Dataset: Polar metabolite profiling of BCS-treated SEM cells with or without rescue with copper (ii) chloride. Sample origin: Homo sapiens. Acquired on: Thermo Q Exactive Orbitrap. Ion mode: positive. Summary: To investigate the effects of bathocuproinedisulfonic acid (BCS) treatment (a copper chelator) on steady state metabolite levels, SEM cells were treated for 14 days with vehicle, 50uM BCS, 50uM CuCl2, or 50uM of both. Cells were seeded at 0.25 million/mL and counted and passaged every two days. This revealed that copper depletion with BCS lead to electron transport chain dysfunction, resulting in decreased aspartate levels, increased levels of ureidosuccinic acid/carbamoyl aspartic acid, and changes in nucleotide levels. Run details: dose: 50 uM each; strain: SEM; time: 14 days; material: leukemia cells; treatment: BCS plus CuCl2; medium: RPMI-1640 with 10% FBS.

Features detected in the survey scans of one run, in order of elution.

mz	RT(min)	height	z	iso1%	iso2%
374.073	8.71	3.9e5	-	-	-
184.081	8.71	3.3e5	-	-	-
305.067	8.71	3.1e5	-	-	-
332.146	8.71	2.3e5	-	-	-
392.084	8.71	2.0e5	-	-	-
521.119	8.71	1.9e5	-	-	-
132.806	8.71	1.8e5	-	-	-
131.332	8.71	1.8e5	-	-	-
117.091	8.71	1.6e5	-	-	-
179.037	8.71	1.4e5	-	-	-
384.055	8.71	1.4e5	-	-	-
281.139	8.71	1.4e5	-	-	-
476.105	8.71	1.3e5	-	-	-
211.169	8.71	1.3e5	-	-	-
470.061	8.71	1.3e5	-	-	-
124.079	8.71	1.2e5	-	-	-
434.333	8.71	1.2e5	-	-	-
794.505	8.71	1.1e5	-	-	-
446.127	8.71	1.1e5	-	-	-
123.055	8.71	1.1e5	-	-	-
121.063	8.71	1.0e5	-	-	-
213.094	8.71	9.3e4	-	-	-
217.107	8.71	9.2e4	-	-	-
193.155	8.71	8.9e4	-	-	-
204.123	8.71	8.2e4	-	-	-
760.576	8.71	8.1e4	-	-	-
123.092	8.71	7.6e4	-	-	-
664.455	8.71	7.4e4	-	-	-
198.113	8.71	7.3e4	-	-	-
149.044	8.74	5.3e5	-	-	-
106.086	8.74	4.9e5	-	-	-
343.152	8.74	4.7e5	-	-	-
100.112	8.74	3.2e5	-	-	-
233.113	8.74	2.8e5	-	-	-
98.983	8.74	2.0e5	-	-	-
401.024	8.74	1.6e5	-	-	-
612.977	8.74	1.5e5	-	-	-
156.077	8.74	1.5e5	-	-	-
356.072	8.74	1.4e5	-	-	-
371.048	8.74	1.3e5	-	-	-
517.384	8.74	1.2e5	-	-	-
357.059	8.74	1.1e5	-	-	-
137.096	8.74	9.8e4	-	-	-
172.169	8.74	9.3e4	-	-	-
157.086	8.74	9.2e4	-	-	-
156.102	8.74	8.1e4	-	-	-
168.065	8.74	7.7e4	-	-	-
216.195	8.74	7.2e4	-	-	-
502.243	8.74	6.3e4	-	-	-
358.367	8.76	2.1e5	-	-	-
430.134	8.76	2.1e5	-	-	-
186.124	8.76	1.5e5	-	-	-
506.256	8.76	1.3e5	-	-	-
270.110	8.76	1.2e5	-	-	-
211.097	8.76	1.1e5	-	-	-
127.075	8.76	1.1e5	-	-	-
168.069	8.76	1.0e5	-	-	-
417.003	8.76	1.0e5	-	-	-
71.072	8.76	9.7e4	-	-	-
156.138	8.76	9.5e4	-	-	-
181.122	8.76	9.0e4	-	-	-
112.076	8.76	8.1e4	-	-	-
127.112	8.76	7.9e4	-	-	-
169.122	8.76	7.6e4	-	-	-
279.093	8.76	7.4e4	-	-	-
272.185	8.76	6.8e4	-	-	-
251.124	8.79	4.3e5	-	-	-
375.197	8.79	2.6e5	-	-	-
331.001	8.79	2.5e5	-	-	-
138.091	8.79	2.1e5	-	-	-
71.073	8.79	2.1e5	-	-	-
190.050	8.79	1.4e5	-	-	-
317.181	8.79	1.4e5	-	-	-
251.000	8.79	1.3e5	-	-	-
123.117	8.79	1.2e5	-	-	-
128.107	8.79	1.2e5	-	-	-
352.320	8.79	1.0e5	-	-	-
139.075	8.79	9.5e4	-	-	-
185.117	8.79	9.5e4	-	-	-
428.383	8.79	8.9e4	-	-	-
235.169	8.79	7.8e4	-	-	-
309.129	8.79	7.8e4	-	-	-
116.143	8.79	7.6e4	-	-	-
432.142	8.81	3.7e5	-	-	-
133.073	8.81	3.5e5	-	-	-
135.095	8.81	3.1e5	-	-	-
565.996	8.81	2.9e5	-	-	-
98.984	8.81	2.9e5	-	-	-
86.096	8.81	2.5e5	-	-	-
260.134	8.81	1.9e5	-	-	-
256.109	8.81	1.8e5	-	-	-
454.124	8.81	1.5e5	-	-	-
193.159	8.81	1.3e5	-	-	-
166.062	8.81	1.1e5	-	-	-
462.146	8.81	1.1e5	-	-	-
219.174	8.81	1.0e5	-	-	-
121.966	8.81	7.9e4	-	-	-
136.105	8.81	7.0e4	-	-	-
104.107	8.84	6.7e5	-	-	-
296.065	8.84	4.5e5	-	-	-
164.092	8.84	4.2e5	-	-	-
676.056	8.84	2.2e5	-	-	-
287.075	8.84	1.9e5	-	-	-
515.212	8.84	1.8e5	-	-	-
316.162	8.84	1.6e5	-	-	-
390.059	8.84	1.6e5	-	-	-
441.269	8.84	1.4e5	-	-	-
445.382	8.84	1.3e5	-	-	-
283.109	8.84	1.2e5	-	-	-
158.118	8.84	9.4e4	-	-	-
200.164	8.84	8.4e4	-	-	-
258.128	8.86	5.2e5	-	-	-
284.105	8.86	3.9e5	-	-	-
132.081	8.86	2.3e5	-	-	-
370.986	8.86	1.5e5	-	-	-
258.062	8.86	1.3e5	-	-	-
95.060	8.86	1.1e5	-	-	-
477.368	8.86	1.0e5	-	-	-
221.018	8.86	1.0e5	-	-	-
120.044	8.86	1.0e5	-	-	-
115.075	8.86	9.8e4	-	-	-
195.088	8.86	9.1e4	-	-	-
286.248	8.86	7.9e4	-	-	-
362.083	8.88	5.1e5	-	-	-
294.108	8.88	3.3e5	-	-	-
414.063	8.88	1.8e5	-	-	-
213.160	8.88	1.7e5	-	-	-
361.087	8.88	1.3e5	-	-	-
252.159	8.88	9.6e4	-	-	-
688.107	8.88	9.0e4	-	-	-
175.072	8.91	2.7e5	-	-	-
499.215	8.91	1.8e5	-	-	-
112.087	8.91	1.1e5	-	-	-
581.008	8.91	9.8e4	-	-	-
155.045	8.93	1.6e5	-	-	-
173.165	8.93	1.1e5	-	-	-
226.071	8.93	8.7e4	-	-	-
267.084	8.93	7.1e4	-	-	-
664.454	8.96	8.6e4	-	-	-
119.045	8.96	8.1e4	-	-	-
245.077	8.96	8.0e4	-	-	-
314.146	8.96	7.8e4	-	-	-
163.978	8.96	7.5e4	-	-	-
440.059	8.96	6.4e4	-	-	-
228.111	8.98	7.2e5	-	-	-
88.112	8.98	5.8e5	-	-	-
405.208	8.98	3.5e5	-	-	-
312.092	8.98	3.4e5	-	-	-
127.021	8.98	2.1e5	-	-	-
345.076	8.98	2.0e5	-	-	-
194.052	8.98	1.7e5	-	-	-
143.048	8.98	1.7e5	-	-	-
420.014	8.98	1.6e5	-	-	-
237.196	8.98	1.5e5	-	-	-
381.146	8.98	1.4e5	-	-	-
525.044	8.98	1.0e5	-	-	-
370.166	8.98	9.6e4	-	-	-
253.032	8.98	9.5e4	-	-	-
217.129	8.98	9.1e4	-	-	-
268.102	8.98	8.9e4	-	-	-
186.087	8.98	8.7e4	-	-	-
182.052	8.98	7.9e4	-	-	-
294.116	8.98	7.6e4	-	-	-
173.056	9.01	6.5e5	-	-	-
773.070	9.01	5.3e5	1	23	27
398.031	9.01	5.2e5	-	-	-
523.048	9.01	5.0e5	-	-	-
167.048	9.01	2.9e5	-	-	-
501.065	9.01	2.6e5	-	-	-
339.107	9.01	2.6e5	-	-	-
108.011	9.01	1.6e5	-	-	-
72.081	9.01	1.6e5	-	-	-
236.076	9.01	1.5e5	-	-	-
376.049	9.01	1.5e5	-	-	-
273.018	9.01	1.4e5	-	-	-
539.022	9.01	1.0e5	-	-	-
361.050	9.01	9.2e4	-	-	-
400.027	9.01	8.6e4	-	-	-
161.096	9.01	6.4e4	-	-	-
110.027	9.03	4.5e5	-	-	-
226.159	9.03	8.5e4	-	-	-
185.960	9.03	8.2e4	-	-	-
521.994	9.03	7.0e4	-	-	-
178.123	9.03	6.5e4	-	-	-
461.206	9.06	9.3e4	-	-	-
252.105	9.06	7.0e4	-	-	-
159.157	9.06	6.8e4	-	-	-
206.067	9.06	6.5e4	-	-	-
136.112	9.08	3.9e5	-	-	-
316.125	9.08	2.9e5	-	-	-
247.088	9.08	1.5e5	-	-	-
192.040	9.08	1.3e5	-	-	-
234.149	9.08	1.1e5	-	-	-
188.129	9.08	8.2e4	-	-	-
131.086	9.08	8.1e4	-	-	-
350.156	9.08	7.2e4	-	-	-
147.086	9.11	2.3e5	-	-	-
173.044	9.11	2.2e5	-	-	-
809.517	9.11	1.9e5	-	-	-
129.333	9.11	1.5e5	-	-	-
112.039	9.11	1.5e5	-	-	-
328.109	9.11	1.3e5	-	-	-
386.161	9.11	1.1e5	-	-	-
179.064	9.11	7.0e4	-	-	-
293.145	9.13	7.5e5	-	-	-
151.048	9.13	7.5e5	-	-	-
185.032	9.13	4.7e5	-	-	-
170.096	9.13	4.3e5	-	-	-
152.032	9.13	4.0e5	-	-	-
358.163	9.13	3.1e5	-	-	-
518.256	9.13	2.4e5	-	-	-
315.114	9.13	2.0e5	-	-	-
210.072	9.13	1.9e5	-	-	-
129.332	9.13	1.8e5	-	-	-
377.202	9.13	1.7e5	-	-	-
130.773	9.13	1.7e5	-	-	-
452.321	9.13	1.3e5	-	-	-
215.074	9.13	1.3e5	-	-	-
229.118	9.13	1.3e5	-	-	-
85.028	9.13	1.2e5	-	-	-
401.986	9.13	1.0e5	-	-	-
75.031	9.13	1.0e5	-	-	-
139.018	9.13	9.9e4	-	-	-
213.094	9.13	9.3e4	-	-	-
328.010	9.13	8.4e4	-	-	-
154.100	9.13	7.7e4	-	-	-
191.040	9.16	5.1e5	-	-	-
177.160	9.16	4.8e5	1	15	-
461.358	9.16	2.8e5	-	-	-
85.052	9.16	2.1e5	-	-	-
315.127	9.16	2.0e5	-	-	-
95.102	9.16	1.8e5	-	-	-
151.112	9.16	1.6e5	-	-	-
161.107	9.16	1.5e5	-	-	-
233.175	9.16	1.5e5	-	-	-
191.128	9.16	1.4e5	-	-	-
428.020	9.16	1.3e5	-	-	-
73.065	9.16	1.3e5	-	-	-
155.070	9.16	1.2e5	-	-	-
127.075	9.16	1.0e5	-	-	-
252.997	9.16	9.4e4	-	-	-
462.146	9.16	8.4e4	-	-	-
131.047	9.18	8.1e5	-	-	-
225.054	9.18	4.7e5	-	-	-
174.205	9.18	2.5e5	-	-	-
449.336	9.18	1.9e5	-	-	-
304.247	9.18	1.6e5	-	-	-
290.268	9.18	1.4e5	-	-	-
116.107	9.18	1.4e5	-	-	-
457.303	9.18	1.2e5	-	-	-
227.183	9.18	1.2e5	-	-	-
421.321	9.18	1.1e5	-	-	-
293.196	9.18	7.9e4	-	-	-
135.117	9.18	7.6e4	-	-	-
240.143	9.18	7.3e4	-	-	-
103.131	9.18	6.8e4	-	-	-
137.071	9.18	6.5e4	-	-	-
313.175	9.18	6.3e4	-	-	-
332.561	9.21	8.1e5	2	24	-
686.092	9.21	6.9e5	1	26	-
123.055	9.21	6.7e5	-	-	-
347.057	9.21	2.1e5	-	-	-
164.067	9.21	1.9e5	-	-	-
203.062	9.21	1.3e5	-	-	-
152.128	9.21	1.2e5	-	-	-
147.056	9.21	1.2e5	-	-	-
118.123	9.21	1.2e5	-	-	-
702.066	9.21	1.2e5	-	-	-
724.078	9.21	9.6e4	-	-	-
75.055	9.21	8.4e4	-	-	-
73.901	9.21	8.2e4	-	-	-
342.102	9.23	8.3e5	1	12	-
136.062	9.23	5.0e5	-	-	-
73.790	9.23	3.4e5	-	-	-
220.081	9.23	3.0e5	-	-	-
542.069	9.23	2.2e5	-	-	-
393.289	9.23	1.5e5	-	-	-
428.035	9.23	1.5e5	-	-	-
304.161	9.23	1.2e5	-	-	-
73.789	9.23	1.0e5	-	-	-
109.101	9.23	9.2e4	-	-	-
311.179	9.23	8.2e4	-	-	-
243.097	9.23	8.1e4	-	-	-
396.197	9.23	8.0e4	-	-	-
209.154	9.23	7.0e4	-	-	-
235.634	9.26	3.2e5	-	-	-
190.119	9.26	2.9e5	-	-	-
89.060	9.26	1.4e5	-	-	-
111.055	9.26	8.5e4	-	-	-
389.177	9.28	2.3e5	-	-	-
457.129	9.28	1.2e5	-	-	-
259.092	9.28	1.1e5	-	-	-
173.092	9.28	1.1e5	-	-	-
142.123	9.28	7.9e4	-	-	-
470.259	9.28	7.6e4	-	-	-
156.138	9.28	7.1e4	-	-	-
445.176	9.28	7.0e4	-	-	-
247.093	9.30	1.6e5	-	-	-
157.061	9.30	9.9e4	-	-	-
301.113	9.30	9.0e4	-	-	-
249.108	9.33	3.8e5	-	-	-
285.069	9.33	2.4e5	-	-	-
134.058	9.33	2.4e5	-	-	-
74.024	9.33	2.4e5	-	-	-
287.083	9.33	2.2e5	-	-	-
272.172	9.33	2.2e5	-	-	-
211.038	9.33	1.8e5	-	-	-
309.065	9.33	1.0e5	-	-	-
182.027	9.33	9.0e4	-	-	-
503.231	9.33	8.6e4	-	-	-
312.126	9.33	7.1e4	-	-	-
175.123	9.33	6.5e4	-	-	-
174.113	9.33	6.2e4	-	-	-
177.025	9.35	6.8e5	-	-	-
171.017	9.35	3.9e5	-	-	-
265.114	9.35	1.5e5	-	-	-
192.999	9.35	1.2e5	-	-	-
277.102	9.35	1.1e5	-	-	-
188.103	9.35	1.0e5	-	-	-
294.116	9.35	8.8e4	-	-	-
280.101	9.35	8.8e4	-	-	-
196.057	9.35	8.7e4	-	-	-
139.050	9.35	7.9e4	-	-	-
254.086	9.35	7.8e4	-	-	-
210.100	9.35	6.7e4	-	-	-
233.077	9.38	3.5e5	-	-	-
191.066	9.38	2.8e5	-	-	-
473.118	9.38	1.6e5	-	-	-
263.074	9.38	1.5e5	-	-	-
319.063	9.38	8.4e4	-	-	-
276.071	9.38	6.2e4	-	-	-
721.502	9.40	5.4e5	-	-	-
172.060	9.40	2.6e5	-	-	-
361.171	9.40	2.4e5	-	-	-
199.071	9.40	1.8e5	-	-	-
438.219	9.40	1.8e5	-	-	-
367.092	9.40	1.7e5	-	-	-
302.243	9.40	1.2e5	-	-	-
441.269	9.40	1.0e5	-	-	-
247.045	9.40	8.9e4	-	-	-
276.155	9.40	8.0e4	-	-	-
457.157	9.40	7.7e4	-	-	-
212.053	9.43	4.5e5	-	-	-
164.055	9.43	3.1e5	-	-	-
255.059	9.43	1.2e5	-	-	-
347.071	9.43	1.1e5	-	-	-
270.116	9.43	8.5e4	-	-	-
250.988	9.43	8.1e4	-	-	-
116.143	9.43	7.3e4	-	-	-
336.023	9.43	7.3e4	-	-	-
259.042	9.43	6.4e4	-	-	-
238.091	9.45	1.1e5	-	-	-
142.050	9.45	8.0e4	-	-	-
201.040	9.45	7.5e4	-	-	-
208.082	9.45	7.4e4	-	-	-
537.042	9.48	5.2e5	1	35	-
101.060	9.48	4.2e5	-	-	-
128.034	9.48	4.0e5	-	-	-
245.077	9.48	2.2e5	-	-	-
304.113	9.48	1.6e5	-	-	-
249.185	9.48	1.2e5	-	-	-
323.144	9.48	1.1e5	-	-	-
217.082	9.48	8.7e4	-	-	-
131.034	9.50	7.2e5	-	-	-
234.077	9.50	4.8e5	-	-	-
100.076	9.50	2.8e5	-	-	-
227.148	9.50	1.9e5	-	-	-
391.181	9.50	1.7e5	-	-	-
189.087	9.50	1.4e5	-	-	-
377.048	9.50	1.3e5	-	-	-
278.086	9.50	1.1e5	-	-	-
294.082	9.50	9.9e4	-	-	-
109.101	9.50	9.3e4	-	-	-
217.107	9.50	8.2e4	-	-	-
91.054	9.50	8.0e4	-	-	-
400.242	9.50	7.5e4	-	-	-
681.477	9.50	7.3e4	-	-	-
252.108	9.53	8.0e5	1	14	-
226.038	9.53	5.2e5	-	-	-
227.114	9.53	4.8e5	-	-	-
666.130	9.53	3.7e5	1	39	-
79.043	9.53	3.1e5	-	-	-
120.044	9.53	3.1e5	-	-	-
371.041	9.53	2.4e5	-	-	-
365.104	9.53	2.4e5	-	-	-
130.057	9.53	2.3e5	-	-	-
227.102	9.53	1.7e5	-	-	-
559.021	9.53	1.5e5	-	-	-
319.079	9.53	1.3e5	-	-	-
307.113	9.53	1.2e5	-	-	-
358.071	9.53	1.1e5	-	-	-
330.008	9.53	8.4e4	-	-	-
245.113	9.53	8.2e4	-	-	-
85.028	9.55	5.5e5	-	-	-
267.097	9.55	5.0e5	-	-	-
295.113	9.55	4.7e5	-	-	-
131.047	9.55	4.0e5	-	-	-
351.032	9.55	3.5e5	-	-	-
88.039	9.55	3.1e5	-	-	-
495.074	9.55	2.3e5	-	-	-
